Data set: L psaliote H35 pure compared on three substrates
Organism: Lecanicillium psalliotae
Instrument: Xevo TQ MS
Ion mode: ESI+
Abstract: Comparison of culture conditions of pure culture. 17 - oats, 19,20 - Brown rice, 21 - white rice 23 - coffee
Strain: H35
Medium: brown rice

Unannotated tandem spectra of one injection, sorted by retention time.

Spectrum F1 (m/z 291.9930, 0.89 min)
| m/z | rel. int. |
|---|---|
| 130.9889 | 11 |
| 145.0072 | 12 |
| 183.0240 | 7 |
| 188.0325 | 17 |
| 202.0416 | 9 |
| 206.0411 | 10 |
| 212.9853 | 14 |
| 218.0311 | 8 |
| 220.9825 | 10 |
| 232.0168 | 36 |
| 232.9864 | 15 |
| 233.0222 | 10 |
| 233.9967 | 81 |
| 246.0325 | 31 |
| 247.0278 | 10 |
| 247.0627 | 7 |
| 248.0122 | 97 |
| 249.0167 | 16 |
| 249.0504 | 8 |
| 249.0717 | 9 |
| 250.0283 | 52 |
| 252.0074 | 100 |
| 254.0167 | 9 |
| 264.0532 | 8 |
| 265.0294 | 8 |
| 266.0215 | 15 |
| 273.9507 | 7 |
| 278.0217 | 10 |

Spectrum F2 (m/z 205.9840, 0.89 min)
| m/z | rel. int. |
|---|---|
| 79.0296 | 22 |
| 94.9523 | 5 |
| 95.0515 | 7 |
| 102.9757 | 8 |
| 105.0715 | 10 |
| 131.0022 | 8 |
| 131.9454 | 10 |
| 132.0451 | 37 |
| 133.0070 | 20 |
| 133.9428 | 7 |
| 144.0452 | 23 |
| 145.0532 | 8 |
| 146.9722 | 7 |
| 149.0155 | 10 |
| 158.9546 | 78 |
| 160.9527 | 92 |
| 163.0400 | 8 |
| 164.0348 | 21 |
| 166.0225 | 7 |
| 166.0412 | 7 |
| 166.9789 | 7 |
| 167.0087 | 5 |
| 167.9945 | 8 |
| 170.0100 | 6 |
| 178.0558 | 6 |
| 188.0344 | 100 |
| 189.0354 | 29 |
| 191.0355 | 44 |

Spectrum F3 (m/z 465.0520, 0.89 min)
| m/z | rel. int. |
|---|---|
| 235.9697 | 38 |
| 243.0251 | 34 |
| 275.9891 | 34 |
| 293.0321 | 29 |
| 315.0420 | 39 |
| 319.0407 | 28 |
| 321.0152 | 61 |
| 321.0557 | 56 |
| 331.0054 | 33 |
| 331.0341 | 28 |
| 333.0049 | 27 |
| 335.0397 | 56 |
| 347.0497 | 36 |
| 349.0139 | 75 |
| 349.0525 | 70 |
| 359.0257 | 27 |
| 359.0408 | 42 |
| 365.0037 | 100 |
| 373.0085 | 36 |
| 375.0293 | 50 |
| 375.0475 | 46 |
| 389.0421 | 88 |
| 403.0045 | 37 |
| 405.0313 | 76 |
| 405.0541 | 28 |
| 406.0413 | 42 |
| 407.0222 | 33 |
| 418.0228 | 26 |

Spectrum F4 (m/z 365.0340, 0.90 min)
| m/z | rel. int. |
|---|---|
| 74.0247 | 17 |
| 75.0345 | 23 |
| 217.9913 | 17 |
| 232.0148 | 12 |
| 232.9828 | 22 |
| 233.9751 | 14 |
| 235.9746 | 22 |
| 237.9643 | 13 |
| 245.9650 | 15 |
| 258.0889 | 16 |
| 261.9756 | 26 |
| 261.9924 | 14 |
| 277.9738 | 49 |
| 284.0515 | 26 |
| 289.9041 | 25 |
| 290.0261 | 18 |
| 293.9956 | 17 |
| 301.0484 | 22 |
| 319.0059 | 18 |
| 319.0815 | 12 |
| 321.0182 | 14 |
| 328.0234 | 12 |
| 328.0681 | 13 |
| 330.0488 | 13 |
| 339.0813 | 13 |
| 346.0447 | 47 |
| 347.0619 | 100 |
| 349.0406 | 24 |

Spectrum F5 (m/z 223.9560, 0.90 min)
| m/z | rel. int. |
|---|---|
| 97.9675 | 25 |
| 127.9804 | 7 |
| 132.0449 | 6 |
| 135.0707 | 6 |
| 139.0362 | 25 |
| 141.0445 | 6 |
| 145.0093 | 6 |
| 154.0101 | 10 |
| 154.0435 | 7 |
| 155.0321 | 11 |
| 165.0150 | 7 |
| 168.0043 | 7 |
| 173.0354 | 14 |
| 177.0486 | 13 |
| 178.0057 | 7 |
| 180.0636 | 6 |
| 182.0255 | 10 |
| 183.0176 | 100 |
| 183.0277 | 76 |
| 183.9362 | 12 |
| 184.0276 | 9 |
| 185.0035 | 7 |
| 186.0241 | 8 |
| 196.0225 | 11 |
| 201.0360 | 12 |
| 202.0346 | 6 |
| 209.0281 | 7 |
| 212.9837 | 21 |

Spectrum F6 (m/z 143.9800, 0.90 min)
| m/z | rel. int. |
|---|---|
| 60.9855 | 6 |
| 63.0210 | 4 |
| 88.9873 | 4 |
| 89.0334 | 30 |
| 89.0401 | 20 |
| 99.0212 | 4 |
| 102.0133 | 61 |
| 102.9583 | 3 |
| 102.9995 | 8 |
| 103.0560 | 3 |
| 103.9479 | 3 |
| 116.0494 | 100 |
| 116.1198 | 3 |
| 116.1583 | 5 |
| 117.0301 | 3 |
| 117.0407 | 7 |
| 117.0588 | 33 |
| 117.1337 | 7 |
| 119.9989 | 5 |
| 120.0170 | 7 |
| 120.0284 | 5 |
| 128.0482 | 23 |
| 129.0555 | 4 |
| 130.0168 | 4 |

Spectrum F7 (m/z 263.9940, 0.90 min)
| m/z | rel. int. |
|---|---|
| 136.0622 | 100 |
| 152.0300 | 5 |
| 162.0582 | 4 |
| 170.0406 | 2 |
| 178.0101 | 5 |
| 180.9933 | 3 |
| 181.0243 | 6 |
| 181.0407 | 3 |
| 181.9720 | 4 |
| 190.0381 | 7 |
| 200.0033 | 3 |
| 204.0216 | 60 |
| 205.0228 | 5 |
| 206.0020 | 31 |
| 206.0664 | 2 |
| 207.0291 | 3 |
| 222.0343 | 32 |
| 222.0658 | 4 |
| 223.0339 | 7 |
| 224.0141 | 88 |
| 224.1615 | 2 |
| 225.0139 | 9 |
| 225.0284 | 10 |
| 232.0181 | 35 |
| 246.0349 | 5 |
| 248.0151 | 9 |
| 250.0198 | 4 |
| 250.0321 | 17 |

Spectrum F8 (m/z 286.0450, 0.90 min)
| m/z | rel. int. |
|---|---|
| 103.0010 | 7 |
| 124.0386 | 100 |
| 197.0352 | 8 |
| 199.9996 | 7 |
| 202.9743 | 10 |
| 205.9657 | 8 |
| 215.0564 | 6 |
| 215.0741 | 19 |
| 220.0512 | 12 |
| 222.0359 | 6 |
| 229.9971 | 9 |
| 230.0298 | 9 |
| 239.0434 | 10 |
| 240.0747 | 6 |
| 241.0500 | 7 |
| 243.0357 | 8 |
| 243.0491 | 29 |
| 244.0433 | 7 |
| 246.0162 | 6 |
| 246.0337 | 14 |
| 247.0261 | 6 |
| 247.9875 | 9 |
| 248.0140 | 19 |
| 248.1442 | 7 |
| 249.0145 | 7 |
| 250.0705 | 10 |
| 268.1044 | 14 |
| 268.1235 | 14 |

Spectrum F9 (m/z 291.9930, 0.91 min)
| m/z | rel. int. |
|---|---|
| 130.9927 | 20 |
| 145.0078 | 11 |
| 156.9795 | 9 |
| 159.0220 | 9 |
| 188.0358 | 12 |
| 194.0762 | 25 |
| 204.0247 | 12 |
| 207.9666 | 9 |
| 211.0181 | 12 |
| 224.0168 | 11 |
| 232.0181 | 64 |
| 233.9988 | 100 |
| 235.0042 | 21 |
| 236.0646 | 9 |
| 238.0690 | 9 |
| 246.0334 | 48 |
| 248.0126 | 80 |
| 248.2127 | 14 |
| 250.0321 | 58 |
| 252.0093 | 91 |
| 253.9985 | 16 |
| 254.0201 | 19 |
| 255.0469 | 10 |
| 264.0542 | 14 |
| 266.0266 | 26 |
| 274.0323 | 10 |
| 275.0469 | 18 |
| 277.0702 | 12 |

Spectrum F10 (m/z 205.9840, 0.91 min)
| m/z | rel. int. |
|---|---|
| 79.0302 | 5 |
| 109.0255 | 4 |
| 121.0159 | 4 |
| 123.0458 | 4 |
| 126.9470 | 6 |
| 130.9829 | 20 |
| 132.0458 | 8 |
| 133.9430 | 17 |
| 147.0464 | 13 |
| 149.0838 | 6 |
| 158.9540 | 89 |
| 159.0428 | 4 |
| 159.9467 | 5 |
| 160.9530 | 100 |
| 161.0308 | 4 |
| 161.9579 | 9 |
| 164.0377 | 9 |
| 165.0534 | 13 |
| 166.9564 | 5 |
| 167.9992 | 17 |
| 178.1033 | 5 |
| 186.0162 | 4 |
| 187.0753 | 7 |
| 188.0340 | 53 |
| 188.9493 | 5 |
| 189.0357 | 18 |
| 190.0374 | 6 |
| 191.0345 | 16 |

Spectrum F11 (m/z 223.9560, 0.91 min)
| m/z | rel. int. |
|---|---|
| 71.0076 | 7 |
| 97.9674 | 4 |
| 123.1297 | 5 |
| 139.0327 | 16 |
| 140.0306 | 4 |
| 141.9962 | 7 |
| 142.0649 | 5 |
| 142.9072 | 15 |
| 154.0491 | 4 |
| 161.0468 | 5 |
| 162.0545 | 7 |
| 164.0260 | 6 |
| 165.0597 | 5 |
| 168.0032 | 9 |
| 181.9962 | 5 |
| 182.0410 | 7 |
| 183.0235 | 100 |
| 183.9349 | 8 |
| 184.0207 | 10 |
| 186.0282 | 8 |
| 190.0158 | 4 |
| 195.1095 | 5 |
| 201.0264 | 6 |
| 201.0406 | 6 |
| 205.0197 | 5 |
| 206.0001 | 6 |
| 209.0394 | 9 |
| 212.9850 | 9 |

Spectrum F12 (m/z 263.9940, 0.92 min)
| m/z | rel. int. |
|---|---|
| 136.0615 | 100 |
| 152.0277 | 6 |
| 162.0420 | 3 |
| 162.0571 | 7 |
| 179.9879 | 4 |
| 181.0265 | 7 |
| 188.0290 | 4 |
| 190.0313 | 5 |
| 198.0177 | 4 |
| 201.9844 | 4 |
| 202.0750 | 3 |
| 204.0246 | 63 |
| 204.1336 | 3 |
| 205.0257 | 10 |
| 206.0020 | 53 |
| 222.0336 | 48 |
| 223.0348 | 4 |
| 224.0132 | 96 |
| 224.0413 | 5 |
| 225.0176 | 5 |
| 225.0396 | 14 |
| 226.0152 | 4 |
| 232.0175 | 17 |
| 238.0648 | 3 |
| 246.0328 | 6 |
| 248.0127 | 8 |
| 248.2444 | 5 |
| 250.0283 | 35 |

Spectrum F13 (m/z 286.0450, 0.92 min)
| m/z | rel. int. |
|---|---|
| 84.9589 | 15 |
| 124.0383 | 100 |
| 150.0535 | 20 |
| 153.0551 | 29 |
| 170.0548 | 33 |
| 171.0793 | 40 |
| 185.0207 | 15 |
| 193.0259 | 22 |
| 196.0530 | 16 |
| 197.0374 | 42 |
| 197.0489 | 15 |
| 213.9843 | 19 |
| 223.9815 | 14 |
| 225.0418 | 15 |
| 239.0567 | 32 |
| 240.0549 | 20 |
| 243.0353 | 17 |
| 243.0538 | 19 |
| 244.0225 | 20 |
| 244.9852 | 21 |
| 247.9904 | 34 |
| 248.0126 | 36 |
| 248.0289 | 14 |
| 268.0787 | 33 |
| 268.1134 | 46 |
| 268.9756 | 20 |
| 268.9907 | 20 |
| 269.1285 | 19 |

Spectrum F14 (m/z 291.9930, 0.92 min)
| m/z | rel. int. |
|---|---|
| 113.0562 | 9 |
| 166.9795 | 12 |
| 167.1735 | 17 |
| 168.9992 | 8 |
| 188.0249 | 11 |
| 190.0077 | 15 |
| 205.0755 | 5 |
| 206.0393 | 12 |
| 208.0119 | 21 |
| 212.9950 | 6 |
| 224.0141 | 18 |
| 232.0171 | 55 |
| 232.9737 | 7 |
| 233.9983 | 100 |
| 234.9954 | 9 |
| 245.0468 | 11 |
| 246.0242 | 6 |
| 246.0417 | 10 |
| 248.0113 | 42 |
| 249.0103 | 5 |
| 249.0659 | 19 |
| 250.0275 | 26 |
| 252.0093 | 97 |
| 253.9763 | 6 |
| 254.0120 | 21 |
| 258.0307 | 18 |
| 275.0520 | 8 |
| 277.0740 | 6 |

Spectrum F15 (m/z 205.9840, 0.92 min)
| m/z | rel. int. |
|---|---|
| 79.0284 | 3 |
| 80.0308 | 4 |
| 96.9597 | 3 |
| 131.9377 | 3 |
| 132.0385 | 3 |
| 132.0488 | 10 |
| 133.9314 | 3 |
| 133.9438 | 9 |
| 134.0430 | 6 |
| 138.0229 | 6 |
| 144.0412 | 6 |
| 145.0958 | 2 |
| 158.9557 | 63 |
| 159.9550 | 4 |
| 160.0449 | 4 |
| 160.9535 | 100 |
| 164.0295 | 6 |
| 165.0202 | 4 |
| 167.0741 | 3 |
| 167.9978 | 16 |
| 169.0072 | 10 |
| 185.0033 | 4 |
| 186.0141 | 3 |
| 187.0552 | 2 |
| 188.0323 | 45 |
| 189.0379 | 6 |
| 191.0310 | 6 |
| 191.0461 | 2 |

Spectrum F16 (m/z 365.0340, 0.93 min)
| m/z | rel. int. |
|---|---|
| 162.0529 | 59 |
| 164.0329 | 33 |
| 180.9706 | 22 |
| 199.9952 | 26 |
| 201.9829 | 22 |
| 204.0211 | 53 |
| 219.9762 | 41 |
| 232.9764 | 42 |
| 233.9791 | 38 |
| 235.9638 | 27 |
| 250.0341 | 33 |
| 261.9875 | 27 |
| 277.0014 | 20 |
| 277.9568 | 21 |
| 277.9737 | 25 |
| 292.9896 | 23 |
| 300.0483 | 90 |
| 300.0755 | 25 |
| 305.0618 | 21 |
| 321.0688 | 31 |
| 321.1019 | 33 |
| 322.0594 | 33 |
| 326.0764 | 22 |
| 346.0459 | 48 |
| 346.0686 | 56 |
| 347.0509 | 100 |
| 348.0532 | 55 |
| 348.0761 | 46 |

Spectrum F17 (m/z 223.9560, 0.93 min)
| m/z | rel. int. |
|---|---|
| 95.0500 | 7 |
| 97.9676 | 7 |
| 108.0445 | 5 |
| 124.8884 | 6 |
| 133.0091 | 4 |
| 133.0612 | 5 |
| 139.0322 | 18 |
| 141.9935 | 3 |
| 142.9046 | 9 |
| 155.0250 | 14 |
| 164.0119 | 4 |
| 164.0271 | 9 |
| 165.0093 | 4 |
| 165.0589 | 4 |
| 165.9195 | 3 |
| 167.9977 | 9 |
| 173.0392 | 6 |
| 177.0379 | 3 |
| 182.0130 | 9 |
| 183.0233 | 100 |
| 183.0774 | 5 |
| 185.0028 | 6 |
| 185.0355 | 4 |
| 186.0132 | 10 |
| 186.0338 | 5 |
| 208.0186 | 4 |
| 209.0406 | 5 |
| 212.9860 | 7 |

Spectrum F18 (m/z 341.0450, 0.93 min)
| m/z | rel. int. |
|---|---|
| 108.9598 | 2 |
| 139.0303 | 2 |
| 155.0225 | 3 |
| 179.2199 | 2 |
| 183.0234 | 10 |
| 191.0796 | 2 |
| 205.0800 | 3 |
| 211.0163 | 2 |
| 233.0608 | 2 |
| 233.0738 | 12 |
| 241.8401 | 3 |
| 249.0685 | 60 |
| 250.0721 | 8 |
| 257.0214 | 4 |
| 277.0633 | 22 |
| 278.0667 | 2 |
| 279.0802 | 9 |
| 295.0428 | 3 |
| 295.0727 | 100 |
| 296.0799 | 12 |
| 298.0625 | 13 |
| 305.0532 | 2 |
| 323.0712 | 17 |
| 324.0709 | 2 |
| 326.0471 | 2 |
| 326.0645 | 5 |

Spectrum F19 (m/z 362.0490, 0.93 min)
| m/z | rel. int. |
|---|---|
| 156.0202 | 2 |
| 232.9697 | 4 |
| 276.9756 | 2 |
| 282.0717 | 9 |
| 298.0654 | 64 |
| 299.0661 | 12 |
| 300.0464 | 5 |
| 300.0841 | 2 |
| 316.0794 | 6 |
| 317.0715 | 4 |
| 326.0623 | 15 |
| 327.0616 | 2 |
| 344.0717 | 100 |
| 345.0740 | 15 |
| 346.0518 | 5 |
| 347.0606 | 6 |

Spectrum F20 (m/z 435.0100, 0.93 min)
| m/z | rel. int. |
|---|---|
| 137.9753 | 5 |
| 155.9875 | 16 |
| 183.9803 | 42 |
| 184.9897 | 8 |
| 193.9678 | 12 |
| 200.9864 | 5 |
| 211.9726 | 18 |
| 211.9846 | 13 |
| 212.9800 | 8 |
| 227.9695 | 5 |
| 229.9877 | 81 |
| 235.9645 | 12 |
| 247.9989 | 6 |
| 271.9960 | 7 |
| 273.0048 | 11 |
| 302.0098 | 9 |
| 303.0151 | 11 |
| 330.0067 | 21 |
| 347.0058 | 29 |
| 347.0238 | 7 |
| 348.0143 | 8 |
| 355.0111 | 11 |
| 357.9996 | 7 |
| 373.0206 | 15 |
| 375.0072 | 6 |
| 376.0106 | 100 |
| 377.0156 | 36 |
| 378.0133 | 6 |

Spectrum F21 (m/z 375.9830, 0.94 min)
| m/z | rel. int. |
|---|---|
| 113.9773 | 38 |
| 162.0537 | 25 |
| 168.9904 | 27 |
| 170.0340 | 21 |
| 173.0366 | 22 |
| 194.9727 | 22 |
| 216.0509 | 21 |
| 218.0550 | 36 |
| 220.0572 | 27 |
| 235.9631 | 66 |
| 239.0510 | 20 |
| 253.1870 | 18 |
| 272.0710 | 18 |
| 275.0186 | 17 |
| 287.0952 | 19 |
| 289.8882 | 27 |
| 302.0128 | 72 |
| 304.0256 | 20 |
| 315.0411 | 20 |
| 315.0616 | 31 |
| 316.0496 | 17 |
| 319.0117 | 30 |
| 329.9987 | 59 |
| 330.0149 | 100 |
| 331.0107 | 24 |
| 358.0048 | 41 |
| 360.0672 | 19 |
| 361.0644 | 32 |

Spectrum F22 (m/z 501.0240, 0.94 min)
| m/z | rel. int. |
|---|---|
| 232.9752 | 19 |
| 233.9742 | 3 |
| 233.9865 | 14 |
| 235.9643 | 8 |
| 237.9636 | 7 |
| 275.9917 | 7 |
| 276.0096 | 2 |
| 276.9667 | 44 |
| 277.9744 | 100 |
| 278.9763 | 16 |
| 279.9757 | 4 |
| 294.9767 | 4 |
| 351.0047 | 5 |
| 352.9857 | 10 |
| 379.0018 | 9 |
| 380.0014 | 3 |
| 380.9801 | 14 |
| 381.9812 | 6 |
| 397.0100 | 5 |
| 441.0034 | 10 |
| 442.0046 | 4 |

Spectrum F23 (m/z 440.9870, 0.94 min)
| m/z | rel. int. |
|---|---|
| 162.0546 | 12 |
| 189.9560 | 9 |
| 193.9933 | 21 |
| 207.9643 | 9 |
| 224.0122 | 9 |
| 232.0064 | 13 |
| 233.9656 | 10 |
| 233.9844 | 22 |
| 234.0333 | 7 |
| 235.9674 | 48 |
| 264.0421 | 13 |
| 265.9088 | 9 |
| 269.9684 | 8 |
| 277.9733 | 100 |
| 278.0251 | 8 |
| 278.9619 | 8 |
| 278.9805 | 19 |
| 290.0430 | 10 |
| 301.0406 | 7 |
| 301.9590 | 13 |
| 308.0937 | 7 |
| 351.0098 | 33 |
| 352.9871 | 66 |
| 353.9882 | 24 |
| 378.9929 | 8 |
| 380.9648 | 29 |
| 380.9832 | 23 |
| 400.8033 | 7 |

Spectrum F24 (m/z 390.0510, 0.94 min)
| m/z | rel. int. |
|---|---|
| 112.9993 | 5 |
| 123.0396 | 10 |
| 139.0369 | 7 |
| 164.0353 | 7 |
| 167.0284 | 33 |
| 183.0242 | 100 |
| 184.0331 | 6 |
| 211.0087 | 11 |
| 211.0209 | 58 |
| 222.0346 | 5 |
| 229.0275 | 96 |
| 230.0345 | 7 |
| 232.0223 | 5 |
| 250.0258 | 5 |
| 276.9955 | 7 |
| 298.0679 | 66 |
| 299.0665 | 24 |
| 305.0283 | 8 |
| 326.0646 | 20 |
| 327.0638 | 9 |
| 331.0626 | 5 |
| 333.0338 | 5 |
| 344.0709 | 75 |
| 345.0751 | 31 |
| 346.0567 | 6 |
| 362.0741 | 11 |
| 372.0664 | 18 |
| 379.7328 | 5 |

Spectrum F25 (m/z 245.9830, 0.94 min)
| m/z | rel. int. |
|---|---|
| 107.0736 | 26 |
| 110.0639 | 26 |
| 114.9926 | 24 |
| 132.9936 | 22 |
| 140.9627 | 28 |
| 141.0510 | 25 |
| 146.9764 | 22 |
| 157.0303 | 25 |
| 161.0825 | 28 |
| 162.9839 | 20 |
| 166.9743 | 29 |
| 166.9859 | 24 |
| 179.0435 | 30 |
| 183.0223 | 30 |
| 183.0408 | 22 |
| 184.9894 | 35 |
| 188.9059 | 41 |
| 204.0107 | 81 |
| 204.0221 | 100 |
| 205.0245 | 25 |
| 205.0765 | 21 |
| 207.0132 | 53 |
| 208.0062 | 46 |
| 222.0246 | 41 |
| 228.0941 | 21 |
| 229.0368 | 33 |
| 229.0717 | 48 |
| 232.0106 | 21 |

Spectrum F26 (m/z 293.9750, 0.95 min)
| m/z | rel. int. |
|---|---|
| 164.9814 | 8 |
| 167.0071 | 8 |
| 180.0963 | 8 |
| 194.9778 | 8 |
| 196.9767 | 7 |
| 208.0064 | 11 |
| 210.0022 | 9 |
| 211.0185 | 19 |
| 212.9840 | 19 |
| 232.0167 | 34 |
| 232.0263 | 10 |
| 233.9975 | 69 |
| 234.9948 | 10 |
| 235.9680 | 11 |
| 248.0115 | 46 |
| 249.0717 | 65 |
| 250.0273 | 16 |
| 251.0735 | 8 |
| 252.0088 | 100 |
| 252.9735 | 14 |
| 254.0049 | 13 |
| 258.0324 | 8 |
| 275.1023 | 7 |
| 277.0627 | 9 |
| 277.0811 | 10 |
| 277.3097 | 7 |
| 278.0201 | 19 |
| 278.0720 | 13 |

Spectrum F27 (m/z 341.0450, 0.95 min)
| m/z | rel. int. |
|---|---|
| 155.0313 | 2 |
| 167.0259 | 2 |
| 183.0237 | 10 |
| 205.0778 | 2 |
| 211.0177 | 6 |
| 229.0329 | 2 |
| 233.0747 | 14 |
| 234.0807 | 2 |
| 249.0699 | 68 |
| 250.0709 | 11 |
| 257.0193 | 4 |
| 261.9813 | 3 |
| 277.0643 | 23 |
| 278.0671 | 8 |
| 279.0748 | 5 |
| 295.0749 | 100 |
| 296.0761 | 17 |
| 298.0350 | 2 |
| 298.0640 | 11 |
| 305.0620 | 3 |
| 323.0692 | 19 |
| 324.0758 | 3 |
| 326.0584 | 7 |

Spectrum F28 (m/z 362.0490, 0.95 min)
| m/z | rel. int. |
|---|---|
| 204.0254 | 3 |
| 232.9786 | 7 |
| 233.9894 | 4 |
| 235.9600 | 3 |
| 260.0056 | 6 |
| 271.0605 | 4 |
| 277.0662 | 4 |
| 280.0344 | 3 |
| 282.0687 | 4 |
| 298.0634 | 81 |
| 299.0661 | 18 |
| 300.0452 | 6 |
| 300.0756 | 3 |
| 316.0582 | 4 |
| 316.0782 | 9 |
| 317.0797 | 6 |
| 326.0563 | 14 |
| 327.0636 | 2 |
| 328.0452 | 3 |
| 328.0730 | 4 |
| 344.0691 | 100 |
| 345.0748 | 19 |
| 346.0438 | 9 |
| 347.0567 | 3 |

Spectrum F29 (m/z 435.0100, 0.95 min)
| m/z | rel. int. |
|---|---|
| 155.9892 | 7 |
| 165.9703 | 9 |
| 183.9800 | 29 |
| 193.9656 | 6 |
| 200.9804 | 4 |
| 211.9771 | 28 |
| 212.9826 | 7 |
| 226.9984 | 5 |
| 229.9869 | 75 |
| 230.9879 | 8 |
| 235.9641 | 5 |
| 248.0002 | 5 |
| 254.9927 | 5 |
| 271.9937 | 5 |
| 273.0075 | 20 |
| 314.0118 | 4 |
| 316.0118 | 6 |
| 328.9955 | 5 |
| 330.0055 | 17 |
| 344.0712 | 5 |
| 347.0090 | 32 |
| 348.0143 | 4 |
| 355.0101 | 14 |
| 358.0005 | 18 |
| 373.0233 | 13 |
| 375.0025 | 7 |
| 376.0102 | 100 |
| 377.0111 | 23 |

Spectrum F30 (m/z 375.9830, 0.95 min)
| m/z | rel. int. |
|---|---|
| 128.0302 | 25 |
| 146.0367 | 18 |
| 167.9849 | 22 |
| 180.9555 | 16 |
| 194.9688 | 15 |
| 199.1134 | 26 |
| 214.0257 | 23 |
| 219.9604 | 16 |
| 219.9730 | 19 |
| 235.9635 | 19 |
| 236.9658 | 14 |
| 239.0504 | 17 |
| 266.9052 | 16 |
| 271.0629 | 60 |
| 271.1856 | 14 |
| 275.9954 | 16 |
| 277.9768 | 16 |
| 291.0425 | 30 |
| 302.0129 | 23 |
| 315.0542 | 59 |
| 318.9945 | 24 |
| 330.0012 | 100 |
| 343.0266 | 29 |
| 352.9814 | 21 |
| 357.0661 | 21 |
| 358.0058 | 29 |
| 358.9911 | 17 |
| 361.0519 | 15 |

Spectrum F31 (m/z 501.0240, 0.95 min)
| m/z | rel. int. |
|---|---|
| 162.0537 | 2 |
| 232.9752 | 20 |
| 233.9829 | 15 |
| 234.9771 | 2 |
| 235.9625 | 10 |
| 237.9640 | 6 |
| 249.9789 | 2 |
| 275.9949 | 7 |
| 276.9661 | 39 |
| 277.9751 | 100 |
| 278.9760 | 16 |
| 279.9749 | 6 |
| 294.9754 | 4 |
| 351.0055 | 6 |
| 352.9846 | 13 |
| 366.0256 | 2 |
| 369.0224 | 2 |
| 378.9977 | 13 |
| 380.0035 | 3 |
| 380.9783 | 23 |
| 381.9821 | 4 |
| 394.0198 | 3 |
| 397.0023 | 2 |
| 441.0002 | 6 |
| 441.9993 | 5 |
| 484.2509 | 3 |

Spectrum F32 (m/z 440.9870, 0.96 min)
| m/z | rel. int. |
|---|---|
| 189.9612 | 10 |
| 194.1190 | 9 |
| 224.0191 | 9 |
| 233.9842 | 23 |
| 235.9654 | 22 |
| 260.9544 | 7 |
| 265.9340 | 7 |
| 266.9369 | 7 |
| 267.0352 | 10 |
| 277.9752 | 100 |
| 278.9749 | 19 |
| 288.0415 | 14 |
| 308.9883 | 7 |
| 309.9761 | 32 |
| 346.0189 | 7 |
| 351.0122 | 10 |
| 352.9844 | 61 |
| 353.9883 | 26 |
| 379.0153 | 8 |
| 380.0041 | 7 |
| 380.9857 | 21 |
| 381.9732 | 10 |
| 385.0027 | 7 |
| 394.0084 | 11 |
| 400.4499 | 7 |
| 404.9952 | 15 |
| 423.0002 | 10 |
| 425.9884 | 8 |

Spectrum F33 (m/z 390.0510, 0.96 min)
| m/z | rel. int. |
|---|---|
| 139.0383 | 8 |
| 155.0222 | 4 |
| 167.0278 | 33 |
| 183.0228 | 100 |
| 184.0258 | 10 |
| 201.0320 | 5 |
| 211.0159 | 48 |
| 212.0261 | 5 |
| 228.0423 | 5 |
| 229.0281 | 96 |
| 230.0355 | 14 |
| 247.0395 | 4 |
| 282.0736 | 6 |
| 298.0486 | 10 |
| 298.0686 | 48 |
| 299.0696 | 7 |
| 305.0060 | 4 |
| 316.0749 | 13 |
| 325.0613 | 5 |
| 326.0379 | 4 |
| 326.0566 | 19 |
| 329.0564 | 5 |
| 344.0286 | 5 |
| 344.0702 | 100 |
| 345.0703 | 9 |
| 349.0185 | 4 |
| 362.0886 | 5 |
| 372.0686 | 7 |

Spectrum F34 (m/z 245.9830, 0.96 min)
| m/z | rel. int. |
|---|---|
| 123.0383 | 38 |
| 123.0753 | 59 |
| 158.0410 | 30 |
| 159.0691 | 30 |
| 162.0988 | 28 |
| 165.9721 | 27 |
| 166.9770 | 95 |
| 167.0321 | 35 |
| 179.0046 | 24 |
| 181.0381 | 24 |
| 183.0122 | 28 |
| 183.0224 | 29 |
| 184.0370 | 24 |
| 184.9889 | 41 |
| 200.0826 | 24 |
| 203.9833 | 26 |
| 204.0255 | 65 |
| 204.1372 | 24 |
| 206.0060 | 23 |
| 206.0432 | 35 |
| 207.0049 | 25 |
| 208.0052 | 36 |
| 209.0040 | 22 |
| 209.0390 | 42 |
| 211.0289 | 100 |
| 229.0286 | 23 |
| 232.0161 | 26 |
| 232.0914 | 22 |

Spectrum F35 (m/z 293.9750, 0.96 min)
| m/z | rel. int. |
|---|---|
| 155.9888 | 7 |
| 166.9806 | 9 |
| 167.0278 | 8 |
| 183.0227 | 10 |
| 188.0104 | 9 |
| 190.0067 | 8 |
| 194.9727 | 7 |
| 208.0024 | 15 |
| 211.0166 | 10 |
| 212.9857 | 17 |
| 232.0184 | 27 |
| 232.9703 | 8 |
| 233.0649 | 7 |
| 233.0800 | 8 |
| 233.9946 | 82 |
| 234.9896 | 6 |
| 235.0031 | 7 |
| 248.0120 | 21 |
| 248.0439 | 6 |
| 249.0696 | 100 |
| 250.0290 | 24 |
| 250.0736 | 10 |
| 252.0108 | 63 |
| 253.0125 | 17 |
| 253.9748 | 6 |
| 254.0085 | 25 |
| 266.0215 | 10 |
| 277.0734 | 12 |

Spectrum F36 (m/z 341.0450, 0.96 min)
| m/z | rel. int. |
|---|---|
| 139.0329 | 3 |
| 155.0283 | 2 |
| 183.0230 | 10 |
| 205.0758 | 3 |
| 211.0195 | 4 |
| 229.0298 | 2 |
| 233.0728 | 9 |
| 234.0769 | 3 |
| 249.0692 | 69 |
| 250.0739 | 12 |
| 251.0830 | 3 |
| 257.0247 | 4 |
| 261.0660 | 3 |
| 277.0656 | 25 |
| 278.0730 | 2 |
| 279.0785 | 7 |
| 295.0753 | 100 |
| 296.0773 | 10 |
| 298.0315 | 3 |
| 298.0652 | 7 |
| 305.0611 | 2 |
| 323.0699 | 15 |
| 324.0745 | 3 |
| 326.0578 | 7 |

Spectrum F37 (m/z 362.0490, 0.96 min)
| m/z | rel. int. |
|---|---|
| 232.9740 | 2 |
| 282.0699 | 8 |
| 298.0655 | 62 |
| 299.0693 | 11 |
| 300.0434 | 3 |
| 300.0782 | 2 |
| 316.0768 | 10 |
| 317.0782 | 3 |
| 326.0592 | 14 |
| 344.0709 | 100 |
| 345.0734 | 13 |
| 346.0416 | 3 |
| 346.0578 | 2 |
| 347.0635 | 3 |

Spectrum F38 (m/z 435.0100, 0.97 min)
| m/z | rel. int. |
|---|---|
| 155.9924 | 5 |
| 165.9684 | 6 |
| 167.9566 | 4 |
| 182.9730 | 5 |
| 183.9807 | 33 |
| 193.9629 | 4 |
| 211.9763 | 27 |
| 226.9973 | 6 |
| 229.9873 | 63 |
| 230.9911 | 9 |
| 232.9722 | 5 |
| 247.9946 | 10 |
| 248.0072 | 4 |
| 271.9921 | 7 |
| 273.0029 | 12 |
| 327.0185 | 4 |
| 328.9972 | 10 |
| 329.0260 | 5 |
| 330.0100 | 13 |
| 347.0058 | 23 |
| 348.0164 | 6 |
| 355.0138 | 5 |
| 357.0025 | 4 |
| 357.9960 | 14 |
| 373.0245 | 19 |
| 375.0050 | 9 |
| 376.0113 | 100 |
| 377.0142 | 16 |

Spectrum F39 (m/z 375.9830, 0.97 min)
| m/z | rel. int. |
|---|---|
| 123.0380 | 7 |
| 128.0284 | 16 |
| 144.0475 | 16 |
| 188.0518 | 11 |
| 190.0098 | 9 |
| 193.9811 | 8 |
| 212.9859 | 15 |
| 214.0276 | 30 |
| 235.9599 | 14 |
| 238.9955 | 11 |
| 271.0658 | 100 |
| 272.0596 | 13 |
| 277.9916 | 7 |
| 289.0721 | 10 |
| 295.0124 | 7 |
| 315.0512 | 43 |
| 317.0160 | 8 |
| 329.9923 | 26 |
| 330.0135 | 23 |
| 331.0052 | 8 |
| 332.1181 | 8 |
| 333.0717 | 19 |
| 334.0717 | 15 |
| 335.1637 | 10 |
| 343.0873 | 8 |
| 358.0023 | 19 |
| 359.0288 | 8 |
| 360.0619 | 19 |

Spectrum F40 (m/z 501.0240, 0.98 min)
| m/z | rel. int. |
|---|---|
| 232.9764 | 13 |
| 233.9845 | 17 |
| 234.9924 | 2 |
| 235.9644 | 10 |
| 237.9634 | 11 |
| 275.9931 | 11 |
| 276.9676 | 35 |
| 277.0002 | 4 |
| 277.9740 | 100 |
| 278.9724 | 16 |
| 294.9747 | 6 |
| 295.9713 | 2 |
| 350.9987 | 4 |
| 351.0175 | 2 |
| 352.9856 | 15 |
| 368.0954 | 2 |
| 377.0201 | 3 |
| 378.9980 | 13 |
| 379.9991 | 5 |
| 380.9798 | 16 |
| 397.0129 | 3 |
| 398.9927 | 5 |
| 440.9974 | 11 |
| 442.0009 | 3 |

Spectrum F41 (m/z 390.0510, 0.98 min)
| m/z | rel. int. |
|---|---|
| 123.0387 | 5 |
| 139.0310 | 6 |
| 167.0274 | 32 |
| 183.0234 | 70 |
| 201.0299 | 13 |
| 211.0177 | 49 |
| 229.0278 | 100 |
| 230.0370 | 5 |
| 232.1069 | 3 |
| 247.0408 | 7 |
| 249.0678 | 4 |
| 250.0362 | 6 |
| 263.0298 | 3 |
| 281.9914 | 3 |
| 282.0706 | 13 |
| 298.0642 | 51 |
| 299.0641 | 10 |
| 300.0540 | 3 |
| 316.0732 | 8 |
| 322.0353 | 5 |
| 326.0584 | 26 |
| 343.0518 | 3 |
| 344.0708 | 80 |
| 345.0730 | 24 |
| 347.0553 | 4 |
| 362.0826 | 8 |
| 372.0467 | 5 |
| 372.0699 | 5 |

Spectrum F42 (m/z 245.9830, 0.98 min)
| m/z | rel. int. |
|---|---|
| 119.9672 | 33 |
| 123.0483 | 25 |
| 140.9659 | 27 |
| 146.0382 | 47 |
| 155.0334 | 39 |
| 162.0532 | 21 |
| 163.0353 | 30 |
| 163.9612 | 27 |
| 166.9776 | 100 |
| 171.0596 | 20 |
| 173.0268 | 33 |
| 175.0807 | 38 |
| 179.0649 | 22 |
| 184.0246 | 36 |
| 188.9031 | 49 |
| 201.0326 | 21 |
| 201.0813 | 35 |
| 204.0173 | 45 |
| 204.0283 | 28 |
| 205.0567 | 36 |
| 205.0805 | 100 |
| 207.0135 | 23 |
| 208.0039 | 73 |
| 209.0054 | 20 |
| 211.0151 | 40 |
| 218.1505 | 27 |
| 219.0617 | 77 |
| 229.0915 | 25 |

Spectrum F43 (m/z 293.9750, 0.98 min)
| m/z | rel. int. |
|---|---|
| 155.0337 | 12 |
| 166.9741 | 14 |
| 183.0271 | 5 |
| 191.9775 | 7 |
| 211.0177 | 10 |
| 212.9836 | 15 |
| 232.0144 | 8 |
| 232.0275 | 6 |
| 233.0770 | 12 |
| 233.9977 | 72 |
| 235.0355 | 5 |
| 248.0128 | 12 |
| 248.0272 | 6 |
| 249.0701 | 100 |
| 250.0265 | 8 |
| 250.0679 | 15 |
| 252.0072 | 43 |
| 252.0398 | 17 |
| 253.9982 | 6 |
| 254.0176 | 12 |
| 255.0565 | 9 |
| 256.9941 | 5 |
| 262.0372 | 6 |
| 275.0559 | 12 |
| 277.0665 | 24 |
| 278.0696 | 5 |
| 279.0497 | 5 |
| 279.9945 | 8 |

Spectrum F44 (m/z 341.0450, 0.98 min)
| m/z | rel. int. |
|---|---|
| 139.0334 | 3 |
| 141.9933 | 5 |
| 155.0303 | 4 |
| 182.9745 | 4 |
| 183.0227 | 7 |
| 205.0799 | 4 |
| 211.0189 | 5 |
| 228.9789 | 3 |
| 229.0288 | 3 |
| 233.0727 | 15 |
| 234.0785 | 3 |
| 249.0692 | 78 |
| 250.0678 | 8 |
| 250.0802 | 5 |
| 252.0307 | 8 |
| 257.0250 | 6 |
| 261.0672 | 3 |
| 277.0629 | 22 |
| 278.0708 | 3 |
| 279.0801 | 7 |
| 280.0232 | 4 |
| 295.0760 | 100 |
| 296.0787 | 16 |
| 297.0289 | 4 |
| 298.0370 | 18 |
| 298.0674 | 7 |
| 323.0705 | 16 |
| 326.0572 | 6 |

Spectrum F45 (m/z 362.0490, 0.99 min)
| m/z | rel. int. |
|---|---|
| 156.0219 | 4 |
| 204.0242 | 3 |
| 271.0663 | 4 |
| 278.0317 | 2 |
| 282.0713 | 9 |
| 298.0658 | 73 |
| 299.0549 | 3 |
| 299.0730 | 8 |
| 300.0435 | 5 |
| 300.0786 | 3 |
| 315.0548 | 6 |
| 316.0779 | 7 |
| 317.0769 | 3 |
| 326.0599 | 13 |
| 327.0593 | 5 |
| 344.0705 | 100 |
| 345.0748 | 16 |
| 346.0504 | 3 |
| 346.0737 | 3 |

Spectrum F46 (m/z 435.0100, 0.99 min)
| m/z | rel. int. |
|---|---|
| 155.9847 | 9 |
| 165.9727 | 8 |
| 183.9823 | 31 |
| 193.9681 | 8 |
| 211.9758 | 28 |
| 212.9815 | 14 |
| 227.0007 | 8 |
| 229.9872 | 85 |
| 235.9614 | 7 |
| 247.9910 | 5 |
| 272.0033 | 6 |
| 273.0006 | 7 |
| 273.0128 | 7 |
| 329.0009 | 6 |
| 330.0036 | 27 |
| 344.0703 | 5 |
| 347.0089 | 31 |
| 348.0110 | 6 |
| 355.0128 | 5 |
| 357.9999 | 19 |
| 359.0042 | 5 |
| 367.2351 | 6 |
| 373.0236 | 14 |
| 375.0008 | 10 |
| 376.0120 | 100 |
| 377.0132 | 22 |
| 379.0034 | 5 |
| 390.0790 | 6 |

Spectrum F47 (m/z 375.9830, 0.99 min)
| m/z | rel. int. |
|---|---|
| 98.0162 | 3 |
| 128.0286 | 13 |
| 146.0399 | 13 |
| 170.0395 | 25 |
| 172.0147 | 3 |
| 188.0420 | 7 |
| 192.9791 | 4 |
| 195.9623 | 5 |
| 214.0267 | 27 |
| 218.9512 | 5 |
| 219.9728 | 6 |
| 224.0267 | 3 |
| 270.1362 | 4 |
| 271.0667 | 78 |
| 272.0273 | 3 |
| 275.0524 | 3 |
| 289.0756 | 29 |
| 300.9545 | 7 |
| 302.0008 | 5 |
| 315.0556 | 100 |
| 316.0571 | 11 |
| 330.0048 | 21 |
| 331.0065 | 4 |
| 333.0649 | 24 |
| 334.0200 | 5 |
| 358.0003 | 8 |
| 359.0532 | 10 |
| 359.4170 | 5 |

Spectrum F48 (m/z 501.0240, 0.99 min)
| m/z | rel. int. |
|---|---|
| 232.9738 | 14 |
| 233.9822 | 12 |
| 235.9642 | 6 |
| 237.9635 | 6 |
| 275.9942 | 6 |
| 276.9668 | 26 |
| 276.9976 | 2 |
| 277.9730 | 100 |
| 278.9692 | 6 |
| 278.9832 | 6 |
| 279.9753 | 8 |
| 294.9753 | 3 |
| 350.9983 | 4 |
| 351.0172 | 2 |
| 352.9705 | 3 |
| 352.9899 | 9 |
| 353.9900 | 3 |
| 377.0262 | 2 |
| 378.9998 | 10 |
| 379.9988 | 3 |
| 380.9785 | 11 |
| 381.9807 | 6 |
| 397.0075 | 2 |
| 441.0020 | 7 |

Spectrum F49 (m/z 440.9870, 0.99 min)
| m/z | rel. int. |
|---|---|
| 204.0284 | 8 |
| 233.9830 | 43 |
| 235.9639 | 30 |
| 262.0670 | 8 |
| 266.0236 | 9 |
| 266.9323 | 11 |
| 268.0046 | 15 |
| 268.0201 | 7 |
| 277.9635 | 36 |
| 277.9777 | 100 |
| 278.9809 | 8 |
| 283.0471 | 23 |
| 284.0546 | 12 |
| 308.0017 | 8 |
| 308.9967 | 10 |
| 324.9946 | 7 |
| 332.0337 | 14 |
| 351.0059 | 8 |
| 351.9941 | 14 |
| 352.9777 | 46 |
| 353.9862 | 28 |
| 361.8235 | 7 |
| 370.9539 | 10 |
| 377.0006 | 12 |
| 378.9984 | 7 |
| 380.9826 | 15 |
| 387.9737 | 9 |
| 423.0024 | 16 |

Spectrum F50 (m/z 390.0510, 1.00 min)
| m/z | rel. int. |
|---|---|
| 139.0328 | 9 |
| 165.0135 | 3 |
| 166.9807 | 4 |
| 167.0281 | 31 |
| 183.0230 | 76 |
| 184.0310 | 3 |
| 201.0302 | 4 |
| 211.0172 | 49 |
| 229.0272 | 79 |
| 233.0186 | 3 |
| 247.0351 | 4 |
| 250.0824 | 5 |
| 261.0287 | 3 |
| 271.0622 | 5 |
| 282.0700 | 8 |
| 297.0794 | 3 |
| 298.0637 | 64 |
| 299.0727 | 6 |
| 316.0755 | 8 |
| 324.0355 | 4 |
| 326.0602 | 22 |
| 343.0822 | 8 |
| 344.0689 | 100 |
| 345.0729 | 22 |
| 362.0805 | 9 |
| 370.0229 | 5 |
| 372.0465 | 7 |
| 374.0555 | 5 |

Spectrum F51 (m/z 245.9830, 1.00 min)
| m/z | rel. int. |
|---|---|
| 95.0464 | 18 |
| 105.0317 | 29 |
| 135.0764 | 53 |
| 140.0658 | 18 |
| 144.1033 | 17 |
| 155.0279 | 39 |
| 158.0441 | 71 |
| 160.0715 | 19 |
| 164.9720 | 24 |
| 165.0534 | 28 |
| 165.1132 | 43 |
| 166.9795 | 100 |
| 169.0499 | 17 |
| 179.0642 | 39 |
| 182.0775 | 25 |
| 183.0253 | 23 |
| 183.0669 | 18 |
| 202.1046 | 21 |
| 204.0246 | 98 |
| 205.0277 | 73 |
| 205.0569 | 18 |
| 205.0807 | 28 |
| 206.0569 | 17 |
| 206.0800 | 39 |
| 208.0056 | 34 |
| 216.0925 | 30 |
| 223.9999 | 30 |
| 229.0343 | 50 |
